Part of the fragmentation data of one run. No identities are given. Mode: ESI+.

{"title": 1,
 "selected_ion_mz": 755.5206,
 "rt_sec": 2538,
 "mz": [110.8699,134.9804,151.1580,155.0098,184.0730,185.0774,193.0941,195.0298,311.7381,337.2728,451.1305,480.4322,480.4728,527.4804,614.4843,681.4783],
 "int": [0.055,0.064,0.064,0.140,1.000,0.098,0.066,0.065,0.070,0.150,0.061,0.057,0.052,0.118,0.079,0.126]}

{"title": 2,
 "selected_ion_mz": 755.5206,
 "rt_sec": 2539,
 "mz": [184.0883,265.2928,337.3152,339.3138,392.3344,494.0719,569.5873,614.6772,663.6197,679.6971,681.7777,695.8262,696.6398,697.5770,712.5862,737.6684,738.6509,746.0201],
 "int": [0.377,0.057,0.603,0.446,0.146,0.062,0.087,0.357,0.190,0.196,0.333,0.164,0.328,0.128,0.088,1.000,0.110,0.052]}

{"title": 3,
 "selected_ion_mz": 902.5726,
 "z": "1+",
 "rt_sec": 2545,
 "mz": [286.9559,547.3732,548.4875,603.6112,605.6044,639.6316,647.3727,739.3820,741.6277,742.6381,756.6175,815.5692,817.6529,842.9931,870.7117,884.1507,884.8316,885.6933],
 "int": [1.000,0.139,0.193,0.056,0.058,0.087,0.111,0.055,0.166,0.060,0.051,0.088,0.090,0.064,0.062,0.072,0.119,0.090]}

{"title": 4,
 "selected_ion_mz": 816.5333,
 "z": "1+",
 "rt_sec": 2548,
 "mz": [184.0561,184.9683,253.1680,392.3573,407.3995,425.3968,461.4032,503.5519,626.5913,631.8367,644.6453,656.5830,670.6717,675.7650,757.7244,782.8229,798.8516,799.9257],
 "int": [0.866,0.165,0.145,0.750,0.122,0.126,0.166,0.109,0.242,0.224,0.135,0.125,0.129,0.359,0.264,0.121,1.000,0.143]}

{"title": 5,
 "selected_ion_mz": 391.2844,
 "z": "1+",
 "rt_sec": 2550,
 "mz": [113.0559,148.9682,166.9638,261.2182,279.1605,373.3465],
 "int": [0.293,1.000,0.206,0.062,0.858,0.066]}

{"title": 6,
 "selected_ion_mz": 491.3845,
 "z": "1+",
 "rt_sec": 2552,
 "mz": [149.1320,219.1194,221.2769,255.1557,361.3946,385.3541,393.3682,403.3559,431.3454,433.3949,445.4130,446.4716,455.4370,462.3677,470.9118,474.7272,475.7477,482.6750],
 "int": [0.251,0.254,0.245,0.287,0.363,0.264,0.424,0.326,0.827,0.489,0.353,0.559,0.881,0.705,0.288,0.874,0.312,1.000]}

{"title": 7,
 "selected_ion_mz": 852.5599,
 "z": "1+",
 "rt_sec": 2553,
 "mz": [184.1149,353.3709,490.3832,531.0944,596.3575,607.9018,667.7593,711.8785,741.7396,746.3009,765.5745,791.5189,793.7302,794.8212,802.9539,816.9197,820.7288,834.8912],
 "int": [0.104,0.073,0.144,0.096,0.089,0.071,0.409,0.107,0.073,0.168,1.000,0.083,0.350,0.156,0.083,0.077,0.146,0.518]}

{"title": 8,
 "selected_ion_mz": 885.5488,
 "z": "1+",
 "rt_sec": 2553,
 "mz": [184.0730,189.8838,200.1778,241.8645,269.2262,283.0154,287.2393,295.2471,313.2489,339.2892,343.2659,369.2778,441.3386,480.5242,590.2339,612.5699,625.5180,647.5316],
 "int": [0.369,0.064,0.079,0.065,0.144,0.178,0.108,0.083,0.205,0.282,0.095,0.390,0.066,0.066,0.067,0.061,1.000,0.066]}

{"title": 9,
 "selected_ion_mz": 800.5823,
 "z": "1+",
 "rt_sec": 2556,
 "mz": [184.0025,560.4778,617.7033,641.6033,642.5953,659.7138,700.8204,741.7448,764.6218,766.7737,782.7025],
 "int": [0.939,0.063,0.049,0.082,0.098,0.175,0.056,0.067,0.142,0.086,1.000]}

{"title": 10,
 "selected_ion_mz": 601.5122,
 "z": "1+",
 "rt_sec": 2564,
 "mz": [149.1225,247.2199,270.2664,313.3399,314.3315,315.3366,319.3363,471.3992,489.4933,527.6633,583.5693,584.6175],
 "int": [0.051,0.058,0.077,0.618,1.000,0.682,0.278,0.409,0.040,0.093,0.087,0.070]}

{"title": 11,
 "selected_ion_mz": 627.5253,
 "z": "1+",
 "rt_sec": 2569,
 "mz": [269.1907,270.2010,339.3110,340.2693,341.2869],
 "int": [0.049,0.055,0.551,1.000,0.893]}

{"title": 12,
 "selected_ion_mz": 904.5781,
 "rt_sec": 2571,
 "mz": [286.9763,287.9751,599.6917,625.6658,639.6767,640.6412,641.7766,647.5109,648.4666,741.6540,742.6820,808.4916,817.7914,830.6446,844.7943,846.7606,886.5618,887.7692],
 "int": [1.000,0.208,0.832,0.043,0.078,0.103,0.057,0.086,0.128,0.057,0.210,0.064,0.049,0.041,0.080,0.047,0.176,0.141]}

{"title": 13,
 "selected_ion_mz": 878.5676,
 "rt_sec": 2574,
 "mz": [287.0101,577.7974,579.6795,587.3535,599.5306,605.6844,623.6138,635.7548,679.8812,717.6741,780.9147,791.6998,805.8325,818.8846,819.7482,843.6047,860.8735,861.8121],
 "int": [1.000,0.383,0.408,0.150,0.229,0.263,0.115,0.113,0.162,0.215,0.121,0.260,0.152,0.145,0.165,0.125,0.224,0.201]}

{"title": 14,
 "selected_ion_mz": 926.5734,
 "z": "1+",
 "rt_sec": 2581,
 "mz": [314.3080,484.3363,613.5428,625.4857,665.6671,666.6984,667.9393,684.6772,782.6045,838.9307,852.7448,866.7297,868.7060,877.1768,891.5977,901.3135,908.7311,909.7119],
 "int": [0.274,0.516,0.575,1.000,0.261,0.647,0.285,0.532,0.290,0.375,0.251,0.319,0.613,0.424,0.819,0.485,0.761,0.327]}

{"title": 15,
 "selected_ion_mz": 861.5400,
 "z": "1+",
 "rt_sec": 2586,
 "mz": [599.5781,600.5939,601.6179,671.6411,676.7038,715.7203,802.5838,843.7109],
 "int": [0.137,0.317,1.000,0.046,0.050,0.042,0.041,0.158]}

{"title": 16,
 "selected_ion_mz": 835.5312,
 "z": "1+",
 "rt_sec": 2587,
 "mz": [184.0078,403.7153,482.5485,551.2249,575.6208,579.1170,649.6552,650.6979,706.9407,748.7834,753.7051,776.7418,785.7885,791.7266,799.6693,803.6730,817.7561,819.6156],
 "int": [0.209,0.090,0.100,0.082,0.851,0.094,0.132,1.000,0.079,0.061,0.061,0.475,0.089,0.064,0.109,0.095,0.441,0.077]}

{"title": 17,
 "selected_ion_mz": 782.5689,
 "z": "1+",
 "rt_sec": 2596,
 "mz": [183.9691,641.5896,723.6801,764.6442],
 "int": [1.000,0.132,0.192,0.887]}

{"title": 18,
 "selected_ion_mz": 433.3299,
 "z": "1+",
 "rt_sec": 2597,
 "mz": [85.0422,99.0530,127.0152,141.0449,148.9380,275.0900,289.0969,293.1252,307.1982,415.4171,416.3866],
 "int": [0.336,0.162,0.506,0.596,0.186,0.881,1.000,0.161,0.166,0.056,0.044]}

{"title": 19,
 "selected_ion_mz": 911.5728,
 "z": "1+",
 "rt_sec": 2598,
 "mz": [305.9792,347.4077,369.3290,582.1698,583.5911,628.6720,649.7944,650.7958,651.6873,693.7107,749.0035,769.0648,770.5953,811.6176,816.8748,893.8559,894.7393,902.5639],
 "int": [0.077,0.063,0.071,0.060,0.070,0.116,0.176,0.096,1.000,0.066,0.065,0.060,0.066,0.106,0.074,0.365,0.139,0.060]}

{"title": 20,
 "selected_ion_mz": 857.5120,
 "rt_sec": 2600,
 "mz": [282.9926,575.6257,595.4313,597.5947,601.5388,615.5774,695.5364,839.7021],
 "int": [1.000,0.371,0.049,0.783,0.053,0.074,0.053,0.132]}

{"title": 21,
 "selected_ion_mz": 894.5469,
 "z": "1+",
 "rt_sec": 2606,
 "mz": [311.2183,341.3428,367.2818,651.6249,749.6713,782.6187],
 "int": [0.043,0.115,0.130,1.000,0.113,0.172]}

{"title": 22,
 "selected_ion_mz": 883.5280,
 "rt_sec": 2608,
 "mz": [282.9859,601.5565,619.4388,623.6066,641.6630,865.7510],
 "int": [0.801,0.429,0.041,1.000,0.077,0.095]}

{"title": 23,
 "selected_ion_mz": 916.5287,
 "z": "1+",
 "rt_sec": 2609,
 "mz": [120.9659,168.0264,266.0032,651.5330,673.5150],
 "int": [0.095,0.298,1.000,0.184,0.195]}

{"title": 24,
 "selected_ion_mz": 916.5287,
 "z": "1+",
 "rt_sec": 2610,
 "mz": [265.9914,588.4286,632.4243,651.7130,673.6836,771.6391,818.7584,884.7155],
 "int": [0.962,0.197,0.070,0.935,1.000,0.658,0.199,0.056]}

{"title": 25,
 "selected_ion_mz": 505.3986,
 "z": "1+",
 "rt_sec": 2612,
 "mz": [241.1044,243.2169,278.2130,335.3348,337.2599,381.3336,411.3799,444.3936,445.3522,447.4191,459.5327,460.4991,463.2227,469.7656,486.4877,487.5584,488.4340,496.8690],
 "int": [0.138,0.135,0.082,0.088,0.178,0.152,0.106,0.210,0.073,0.186,0.163,0.130,0.118,0.100,0.092,1.000,0.437,0.209]}

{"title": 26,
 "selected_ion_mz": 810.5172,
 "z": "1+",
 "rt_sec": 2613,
 "mz": [183.9729,623.6092,624.6268,625.5767,792.6634],
 "int": [0.087,0.116,0.161,1.000,0.073]}

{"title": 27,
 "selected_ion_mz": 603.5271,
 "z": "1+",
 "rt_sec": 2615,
 "mz": [149.1606,165.2100,249.1819,264.3027,265.2476,267.3091,301.3476,321.3717,339.3090,361.3992,503.4498,529.6919,530.7556,532.0809,532.6862,545.5494,585.5508,586.4591],
 "int": [0.180,0.106,0.146,0.311,1.000,0.156,0.139,0.277,0.131,0.222,0.190,0.373,0.130,0.138,0.102,0.158,0.373,0.138]}

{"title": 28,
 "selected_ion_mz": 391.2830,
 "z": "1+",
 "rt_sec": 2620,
 "mz": [71.0578,113.0905,149.0067,167.0366,261.1353,279.1616],
 "int": [0.128,0.251,1.000,0.249,0.107,0.893]}

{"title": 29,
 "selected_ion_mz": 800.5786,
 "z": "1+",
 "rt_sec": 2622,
 "mz": [184.0336,642.5308,659.6525,764.7662,766.6990,782.6513],
 "int": [1.000,0.061,0.138,0.051,0.041,0.615]}

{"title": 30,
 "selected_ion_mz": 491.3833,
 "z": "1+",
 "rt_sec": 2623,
 "mz": [179.1765,184.0272,197.1981,235.2488,252.1736,359.4373,371.0970,395.1574,403.4739,405.4260,447.4479,459.4909,460.4906,463.6536,472.5420,474.5052,482.6916,483.4475],
 "int": [0.153,0.209,0.159,0.196,0.189,0.458,0.222,0.617,0.295,0.231,0.211,0.264,0.155,0.382,0.329,0.829,1.000,0.508]}

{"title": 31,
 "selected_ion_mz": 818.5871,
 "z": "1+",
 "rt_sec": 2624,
 "mz": [184.0616,624.6693,633.6660,645.6088,646.6412,718.6956,759.6646,782.7647,784.7341,800.7048],
 "int": [0.265,0.059,0.190,0.041,0.382,0.191,0.124,0.065,0.178,1.000]}

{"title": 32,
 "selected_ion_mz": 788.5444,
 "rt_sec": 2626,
 "mz": [184.0178,185.0340,603.7758,647.7388,729.6830,770.7504],
 "int": [1.000,0.085,0.402,0.073,0.118,0.275]}

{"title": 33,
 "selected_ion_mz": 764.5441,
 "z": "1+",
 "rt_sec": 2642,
 "mz": [183.9972,375.2266,390.4021,401.2786,404.3518,498.3340,509.3666,524.4624,623.6448,640.6980,666.6949,705.5418,746.5984,747.4868],
 "int": [0.339,0.325,0.043,0.094,0.142,0.073,0.055,0.041,1.000,0.115,0.069,0.196,0.412,0.040]}

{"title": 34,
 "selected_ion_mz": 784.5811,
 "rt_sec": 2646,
 "mz": [184.0280,185.0277,546.5065,599.6396,643.6946,686.6267,725.6789,766.7078],
 "int": [0.985,0.041,0.041,1.000,0.075,0.075,0.056,0.183]}

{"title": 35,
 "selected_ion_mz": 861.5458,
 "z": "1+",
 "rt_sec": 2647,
 "mz": [237.9880,337.3104,469.4492,579.5375,581.3930,600.6235,601.6683,625.6459,639.3804,676.5493,687.1290,720.8655,799.7184,802.0547,802.7746,829.6917,843.7695,846.2092],
 "int": [0.049,0.054,0.083,0.080,0.103,0.049,1.000,0.054,0.061,0.438,0.137,0.060,0.049,0.065,0.124,0.097,0.331,0.066]}

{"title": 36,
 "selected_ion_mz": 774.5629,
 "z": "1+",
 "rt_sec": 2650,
 "mz": [184.0268,390.3459,633.6495,715.7767,716.7101,756.0821,756.8061],
 "int": [1.000,0.043,0.240,0.053,0.078,0.043,0.561]}

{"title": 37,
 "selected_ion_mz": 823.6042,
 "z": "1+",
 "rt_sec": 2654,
 "mz": [123.1166,184.0730,202.1073,283.2626,284.1852,340.3207,366.3355,402.2116,623.4984,823.6041],
 "int": [0.102,0.197,0.096,0.046,0.174,1.000,0.056,0.097,0.336,0.395]}

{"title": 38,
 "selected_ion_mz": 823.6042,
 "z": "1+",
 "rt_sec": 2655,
 "mz": [283.2257,284.2348,340.3622,366.4231,402.2419,422.4350,567.5057,583.6101,623.5907,705.7869,723.7536,764.7256,805.6901],
 "int": [0.103,0.179,0.668,0.041,0.161,0.045,0.073,0.044,1.000,0.148,0.142,0.045,0.077]}

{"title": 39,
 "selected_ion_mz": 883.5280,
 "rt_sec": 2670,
 "mz": [283.0269,601.6503,621.5349,623.6587,641.6933,721.5673,865.6499],
 "int": [0.908,0.459,0.053,1.000,0.105,0.046,0.119]}

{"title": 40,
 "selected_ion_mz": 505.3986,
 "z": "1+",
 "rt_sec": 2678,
 "mz": [136.9385,187.1220,193.0174,239.0913,265.1093,274.2626,335.7621,369.3535,428.2900,447.3872,455.1843,461.5304,477.6870,480.1925,482.8476,487.5565,488.4798,497.3811],
 "int": [0.083,0.082,0.087,0.072,0.153,0.070,0.115,0.066,0.067,0.195,0.128,0.084,0.068,0.082,0.089,1.000,0.191,0.179]}

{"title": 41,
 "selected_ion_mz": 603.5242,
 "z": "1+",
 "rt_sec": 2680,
 "mz": [135.1058,150.1681,175.1153,245.2109,247.2224,249.2552,263.2583,264.2817,265.2575,266.2528,267.2445,319.3438,341.3167,511.5837,528.7300,529.6727,547.6078,585.6477],
 "int": [0.140,0.169,0.210,0.136,0.213,0.140,0.506,0.486,1.000,0.739,0.340,0.569,0.215,0.189,0.174,0.330,0.249,0.211]}

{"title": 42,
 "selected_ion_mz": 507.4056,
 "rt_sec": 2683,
 "mz": [165.0379,217.1983,241.1358,243.0898,253.1440,255.2242,257.1750,259.1400,269.1837,283.1609,291.3132,311.0355,395.4121,413.4720,479.5338,489.5418,490.5349,498.7124],
 "int": [0.180,0.083,0.159,1.000,0.057,0.062,0.090,0.057,0.093,0.103,0.096,0.049,0.096,0.436,0.078,0.518,0.074,0.062]}

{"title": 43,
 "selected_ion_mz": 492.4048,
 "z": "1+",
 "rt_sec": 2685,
 "mz": [445.5249,447.5278,448.3882,475.4428,476.4638],
 "int": [0.094,0.171,1.000,0.190,0.050]}

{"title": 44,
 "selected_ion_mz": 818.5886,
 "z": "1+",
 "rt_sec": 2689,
 "mz": [183.9933,633.6796,678.6719,698.6824,718.6600,759.5765,782.7015,784.7767,800.6986],
 "int": [0.216,0.108,0.105,0.059,0.062,0.222,0.125,0.219,1.000]}

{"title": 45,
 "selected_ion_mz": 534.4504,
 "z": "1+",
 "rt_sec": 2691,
 "mz": [335.3922,378.3425,392.3587,408.6863,413.4379,435.1410,438.2796,447.5178,450.5189,476.8269,499.4836,502.5274,504.4686,516.5727,517.5486,522.8303,525.6459,526.6252],
 "int": [0.219,0.113,0.136,0.111,0.125,0.116,0.116,0.307,0.111,0.182,0.238,0.317,0.206,1.000,0.522,0.115,0.388,0.224]}

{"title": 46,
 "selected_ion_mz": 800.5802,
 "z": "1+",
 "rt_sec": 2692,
 "mz": [184.0089,496.4838,617.6464,641.7068,659.7426,701.0563,741.6339,764.6696,766.7974,782.7440],
 "int": [1.000,0.056,0.041,0.066,0.144,0.048,0.076,0.081,0.042,0.733]}

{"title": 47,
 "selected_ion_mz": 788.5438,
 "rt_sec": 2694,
 "mz": [183.9847,185.1245,603.6226,647.6942,729.7217,745.4918,770.7556,771.6562],
 "int": [1.000,0.045,0.359,0.133,0.122,0.079,0.258,0.044]}

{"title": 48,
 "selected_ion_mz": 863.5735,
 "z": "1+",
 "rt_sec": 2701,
 "mz": [477.4519,507.4847,599.7244,600.5963,603.7910,677.7781,678.7638,680.4725,721.9379,803.7318,804.7667,805.7543,818.1398,821.6260,827.8602,833.6441,845.6906,846.8282],
 "int": [0.185,0.232,0.305,0.780,0.201,0.217,0.365,0.206,0.235,0.403,0.852,0.270,0.294,0.198,0.254,0.184,1.000,0.267]}

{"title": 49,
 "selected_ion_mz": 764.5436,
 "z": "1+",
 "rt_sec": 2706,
 "mz": [184.0160,373.3255,375.3245,390.3361,401.2869,404.3875,524.4496,577.7391,579.7015,623.6202,640.6874,666.7897,705.6696,706.6758,720.9710,721.7885,746.7203,747.7299],
 "int": [0.447,0.041,0.356,0.127,0.126,0.044,0.068,0.057,0.093,1.000,0.090,0.049,0.265,0.043,0.094,0.094,0.288,0.056]}

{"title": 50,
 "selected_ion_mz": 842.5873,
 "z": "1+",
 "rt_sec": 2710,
 "mz": [184.0097,657.6949,659.7538,662.6502,702.6868,742.7159,754.8217,755.6195,757.9196,782.6541,783.7014,784.6825,806.8019,808.7657,810.7847,824.6816,825.7488],
 "int": [0.203,0.222,0.041,0.063,0.042,0.110,0.050,0.055,0.041,0.091,0.229,0.046,0.143,0.154,0.054,1.000,0.088]}

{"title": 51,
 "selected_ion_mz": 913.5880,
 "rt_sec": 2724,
 "mz": [286.9531,467.5468,615.5789,653.8309,713.3890,739.8627,748.9813,761.7202,780.7435,782.7238,795.1573,826.6899,828.8056,853.6976,854.9261,888.7826,895.9064,896.7317],
 "int": [0.282,0.228,0.212,0.834,0.458,0.209,0.209,0.283,0.370,0.215,0.214,0.176,0.472,0.826,0.464,0.394,1.000,0.892]}

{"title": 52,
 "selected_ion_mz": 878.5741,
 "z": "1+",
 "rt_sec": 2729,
 "mz": [577.6866,578.6870,579.7051,596.5316,605.8452,623.5665,635.9339,679.6145,695.7397,733.4553,786.2832,791.7547,792.7460,801.7488,818.7240,819.7051,820.8012,860.8617],
 "int": [0.076,0.068,0.082,0.100,0.109,0.055,0.055,0.059,0.070,0.058,0.065,1.000,0.230,0.075,0.123,0.270,0.088,0.223]}

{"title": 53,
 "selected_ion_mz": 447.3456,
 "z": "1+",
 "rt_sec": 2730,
 "mz": [85.0721,99.0351,141.0273,148.9406,289.0984,307.1670],
 "int": [0.304,0.253,0.946,0.061,1.000,0.501]}

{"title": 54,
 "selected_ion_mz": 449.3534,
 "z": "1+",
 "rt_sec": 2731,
 "mz": [149.0229,150.0264,151.0275,220.2246,227.1105,316.7451,368.2229,447.1824,449.3594],
 "int": [0.731,0.692,0.232,0.063,0.071,0.057,0.061,0.058,1.000]}

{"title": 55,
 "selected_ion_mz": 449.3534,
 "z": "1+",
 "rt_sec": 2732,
 "mz": [85.0293,86.1096,99.0861,100.0449,141.0996,142.0905,143.0988,289.1693,290.1999,291.1748,307.2040,308.2027,309.3071],
 "int": [0.377,0.160,0.285,0.149,1.000,0.763,0.228,0.329,0.812,0.840,0.097,0.355,0.484]}

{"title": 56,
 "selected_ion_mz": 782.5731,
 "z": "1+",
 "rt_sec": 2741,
 "mz": [183.9690,341.3220,559.5228,599.6257,641.6163,682.5347,697.6395,722.5856,723.5964,764.6190],
 "int": [0.544,0.064,0.540,0.043,1.000,0.124,0.041,0.055,0.260,0.293]}

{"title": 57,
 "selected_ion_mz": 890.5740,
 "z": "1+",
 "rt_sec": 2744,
 "mz": [282.9746,566.6422,608.5028,609.7518,627.7216,628.8181,629.5842,631.7667,705.6021,707.6301,728.3708,745.7142,747.6566,802.6727,805.7986,830.7796,831.7921,872.6284],
 "int": [0.478,0.195,0.248,0.774,0.424,0.219,0.240,0.501,0.372,0.203,0.257,0.340,0.335,0.197,0.331,0.617,1.000,0.804]}

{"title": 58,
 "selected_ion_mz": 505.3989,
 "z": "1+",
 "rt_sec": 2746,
 "mz": [147.1272,167.0974,184.1788,248.0468,389.3572,393.3673,413.4448,425.2307,432.2991,447.4555,449.5410,452.0089,463.4530,470.4762,475.9310,486.5574,488.5810,497.1112],
 "int": [0.051,0.216,0.162,0.136,0.102,0.125,0.108,0.381,1.000,0.284,0.089,0.050,0.583,0.464,0.079,0.542,0.135,0.519]}

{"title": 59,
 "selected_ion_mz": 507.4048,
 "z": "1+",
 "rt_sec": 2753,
 "mz": [225.0991,229.1546,241.1856,243.0565,253.1208,271.2303,275.2004,367.3846,413.5041,433.4503,446.7013,447.4973,448.4712,477.3840,488.8510,490.6553,495.4828,499.3332],
 "int": [0.153,0.207,1.000,0.201,0.323,0.214,0.135,0.183,0.152,0.143,0.147,0.544,0.480,0.132,0.128,0.185,0.168,0.357]}

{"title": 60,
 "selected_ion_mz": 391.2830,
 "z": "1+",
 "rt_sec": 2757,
 "mz": [113.0581,148.9539,166.9848,261.0460,279.1459],
 "int": [0.234,1.000,0.220,0.141,0.810]}

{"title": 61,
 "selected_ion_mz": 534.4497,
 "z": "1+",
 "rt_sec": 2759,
 "mz": [212.2453,280.3055,282.3111,345.7874,404.4637,447.5373,452.8196,463.3457,475.4784,476.4112,479.4163,499.3432,500.3190,502.5228,516.5851,517.4744,525.7151,526.4069],
 "int": [0.128,0.184,0.091,0.112,0.105,0.332,0.129,0.094,0.084,0.106,0.081,0.079,0.073,0.113,1.000,0.282,0.352,0.133]}

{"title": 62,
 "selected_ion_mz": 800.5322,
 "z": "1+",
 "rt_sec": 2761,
 "mz": [183.9819,341.4068,617.6010,641.6827,659.5998,682.6238,740.7121,741.5891,742.5200,764.6396,782.6211],
 "int": [1.000,0.051,0.073,0.068,0.121,0.113,0.073,0.189,0.060,0.093,0.798]}

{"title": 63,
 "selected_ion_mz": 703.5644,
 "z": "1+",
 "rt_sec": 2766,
 "mz": [183.9977,184.9769,185.9649,685.6556],
 "int": [1.000,0.287,0.136,0.167]}

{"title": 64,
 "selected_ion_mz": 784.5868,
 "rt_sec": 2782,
 "mz": [184.0323,184.9249,599.6669,641.7363,642.6878,643.6701,665.6713,724.6772,725.6823,726.6462,766.7959],
 "int": [0.862,0.047,0.724,0.065,0.107,1.000,0.047,0.212,0.280,0.053,0.205]}

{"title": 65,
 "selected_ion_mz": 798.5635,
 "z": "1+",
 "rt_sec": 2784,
 "mz": [184.0016,459.3968,599.6696,657.6845,739.7190,762.6603,764.6945,780.0326,780.7019,781.6309],
 "int": [0.316,0.043,0.071,0.053,0.058,0.188,0.300,0.048,1.000,0.042]}

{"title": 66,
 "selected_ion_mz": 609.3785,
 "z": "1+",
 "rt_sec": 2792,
 "mz": [104.1068,133.0858,177.1122,184.0731,185.0766,258.1087,283.1740,591.4626],
 "int": [0.339,0.449,0.125,1.000,0.069,0.049,0.117,0.048]}

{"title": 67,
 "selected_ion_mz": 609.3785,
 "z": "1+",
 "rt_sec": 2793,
 "mz": [133.0456,177.1197,184.0585,185.1514,283.1680,284.2066,355.1874,395.4703,396.4478,410.4738,423.3717,424.4583,509.6007,549.6971,551.6583,590.6905,591.6760,592.5256],
 "int": [0.123,0.084,0.221,0.056,0.708,0.088,0.098,0.575,0.173,0.359,0.134,0.085,0.050,0.078,0.047,0.363,1.000,0.193]}

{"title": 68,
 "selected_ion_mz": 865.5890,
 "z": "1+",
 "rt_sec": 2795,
 "mz": [501.2411,625.4924,680.7410,683.1654,697.4038,702.6023,724.5317,732.6514,734.8491,736.7335,777.8013,779.7482,780.7803,781.7741,788.7197,806.1457,806.7534,847.7805],
 "int": [0.190,0.248,0.301,0.281,0.247,0.183,0.574,0.255,0.215,0.174,0.343,0.189,0.547,0.213,0.281,0.197,1.000,0.781]}

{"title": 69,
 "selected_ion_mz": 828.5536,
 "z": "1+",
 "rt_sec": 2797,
 "mz": [183.9691,645.6418,768.6956,769.6537,810.6949,811.6522],
 "int": [1.000,0.058,0.078,0.228,0.343,0.059]}

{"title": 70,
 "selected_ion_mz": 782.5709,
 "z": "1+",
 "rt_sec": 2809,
 "mz": [184.0060,519.5942,641.6497,723.6901,724.6523,764.7140],
 "int": [1.000,0.068,0.909,0.253,0.055,0.272]}

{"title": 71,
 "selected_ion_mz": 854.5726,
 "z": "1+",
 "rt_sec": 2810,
 "mz": [184.0415,287.1601,545.3155,599.7454,600.4575,620.5511,625.5970,648.4826,662.6506,669.7742,671.6961,749.5414,767.6028,794.7740,795.6970,822.7464,836.7976,837.6995],
 "int": [0.938,0.435,0.222,0.241,0.269,0.235,0.220,0.188,0.190,0.390,0.320,0.231,0.917,0.196,1.000,0.447,0.778,0.604]}

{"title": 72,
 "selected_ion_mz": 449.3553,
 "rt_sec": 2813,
 "mz": [85.0355,99.0916,141.0973,142.0883,143.1297,149.0270,149.9665,249.1653,250.2538,263.2917,288.2692,289.2914,290.1962,291.1831,307.2416,308.2451,309.3161,431.4152],
 "int": [0.334,0.249,0.757,0.713,0.159,0.108,0.074,0.079,0.112,0.120,0.070,0.477,0.912,1.000,0.061,0.235,0.402,0.184]}

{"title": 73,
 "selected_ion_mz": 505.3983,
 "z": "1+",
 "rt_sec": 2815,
 "mz": [239.2034,256.1816,266.3005,334.9627,341.3864,371.4499,389.7416,405.7556,417.4149,445.5163,446.3317,447.4221,466.4843,482.8813,487.5772,488.4444,496.3966,497.1039],
 "int": [0.084,0.089,0.251,0.119,0.089,0.134,0.129,0.110,0.096,0.115,0.072,0.317,0.136,0.093,1.000,0.112,0.278,0.247]}

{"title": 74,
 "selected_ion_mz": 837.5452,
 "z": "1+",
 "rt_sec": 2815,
 "mz": [110.8456,120.9679,165.8094,171.0616,184.0730,185.0771,209.9737,225.1912,283.8875,335.9368,361.4403,403.9579,652.5361,654.6176,690.1498,690.2138,778.6036,791.0552],
 "int": [0.046,0.046,0.050,0.050,1.000,0.117,0.049,0.054,0.042,0.045,0.044,0.053,0.230,0.243,0.046,0.048,0.097,0.053]}

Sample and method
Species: Papio anubis
Instrument: LTQ Orbitrap Velos (Thermo Scientific)
Material: fetal cardiac tissue
Study: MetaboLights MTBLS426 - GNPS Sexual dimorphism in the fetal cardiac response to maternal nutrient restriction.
